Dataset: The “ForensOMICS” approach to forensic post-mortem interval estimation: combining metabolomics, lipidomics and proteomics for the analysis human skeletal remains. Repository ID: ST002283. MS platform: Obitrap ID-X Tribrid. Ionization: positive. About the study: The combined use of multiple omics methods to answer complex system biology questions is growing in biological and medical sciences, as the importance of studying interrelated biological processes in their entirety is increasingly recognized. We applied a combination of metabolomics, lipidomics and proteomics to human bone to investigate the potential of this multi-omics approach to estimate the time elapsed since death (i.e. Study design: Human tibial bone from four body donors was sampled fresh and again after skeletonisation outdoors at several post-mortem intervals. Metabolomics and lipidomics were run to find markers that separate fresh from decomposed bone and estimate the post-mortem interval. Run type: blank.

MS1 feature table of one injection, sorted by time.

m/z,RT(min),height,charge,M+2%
902.126,2.14,5.5e5,-,-
1213.879,2.14,4.7e5,-,-
519.043,2.14,4.6e5,-,-
1169.852,2.14,4.5e5,-,-
761.547,2.14,4.5e5,-,-
1096.792,2.14,4.3e5,-,-
1037.774,2.14,4.2e5,-,-
598.489,2.14,3.8e5,-,-
509.699,2.14,3.8e5,-,-
524.375,2.14,3.7e5,-,-
642.515,2.14,3.7e5,-,-
1140.818,2.14,3.6e5,-,-
532.385,2.14,3.2e5,-,-
620.437,2.14,3.2e5,-,-
666.131,2.14,3.2e5,-,-
866.598,2.14,3.1e5,-,-
921.690,2.14,3.0e5,-,-
575.413,2.14,2.9e5,-,-
616.960,2.14,2.9e5,-,-
1053.771,2.14,2.8e5,-,-
1228.872,2.14,2.8e5,-,-
1185.848,2.14,2.7e5,-,-
524.416,2.14,2.6e5,-,-
541.415,2.14,2.5e5,-,-
744.583,2.14,2.5e5,-,-
700.557,2.14,2.5e5,-,-
406.281,2.14,2.4e5,-,-
528.437,2.14,2.4e5,-,-
640.536,2.14,2.3e5,-,-
392.374,2.14,2.3e5,-,-
848.631,2.14,2.2e5,-,-
531.387,2.14,2.2e5,-,-
602.944,2.14,2.2e5,-,-
612.469,2.14,2.0e5,-,-
607.458,2.14,1.9e5,-,-
1082.804,2.14,1.8e5,-,-
990.177,2.14,1.8e5,-,-
487.361,2.14,1.7e5,-,-
660.986,2.15,3.0e5,-,-
463.344,2.15,2.1e5,2,-
371.328,2.15,1.8e5,-,-
389.113,2.16,3.6e5,-,-
411.094,2.16,2.0e5,-,-
572.934,2.17,2.0e5,-,-
651.790,2.17,2.3e5,-,-
434.170,2.19,2.8e5,-,-
470.853,2.19,2.2e5,-,-
475.298,2.19,2.0e5,-,-
371.102,2.19,1.7e5,-,-
636.446,2.19,3.8e5,-,-
964.714,2.19,3.6e5,-,-
815.077,2.19,3.2e5,-,-
651.456,2.19,3.1e5,-,-
888.111,2.19,3.0e5,-,-
864.625,2.19,2.8e5,-,-
480.426,2.19,2.5e5,-,-
665.797,2.19,2.5e5,-,-
757.036,2.19,2.4e5,-,-
519.712,2.19,2.3e5,-,-
521.119,2.19,2.3e5,-,-
660.185,2.19,2.1e5,-,-
1097.796,2.19,2.1e5,-,-
485.356,2.19,2.0e5,-,-
805.573,2.19,2.0e5,-,-
833.639,2.19,2.0e5,-,-
789.613,2.19,1.9e5,-,-
444.333,2.19,1.8e5,-,-
908.651,2.19,1.8e5,-,-
1141.822,2.19,1.7e5,-,-
372.348,2.20,2.3e5,-,-
520.356,2.20,2.8e5,1,-
820.599,2.22,5.2e5,-,-
403.233,2.22,4.1e5,1,-
945.652,2.22,2.8e5,-,-
607.764,2.25,2.9e5,-,-
491.293,2.26,2.1e5,-,-
835.620,2.27,1.8e5,-,-
627.102,2.32,3.1e5,-,-
637.115,2.32,3.1e5,-,-
483.879,2.32,2.9e5,-,-
646.501,2.32,1.9e5,-,-
641.778,2.32,2.5e5,3,-
800.560,2.33,4.3e5,-,-
880.615,2.33,4.2e5,-,-
793.064,2.33,3.9e5,-,-
673.495,2.33,3.9e5,-,-
627.437,2.33,3.6e5,3,-
510.033,2.33,3.1e5,-,-
656.454,2.33,2.7e5,3,-
525.044,2.33,2.5e5,-,-
543.343,2.33,2.5e5,-,-
931.635,2.33,2.3e5,2,-
887.609,2.33,4.3e5,-,-
556.344,2.33,4.2e5,1,-
597.751,2.33,3.5e5,-,-
598.489,2.33,4.2e5,-,-
923.638,2.33,4.0e5,-,-
1169.853,2.33,3.8e5,-,-
1213.879,2.33,3.5e5,-,-
629.503,2.33,2.8e5,-,-
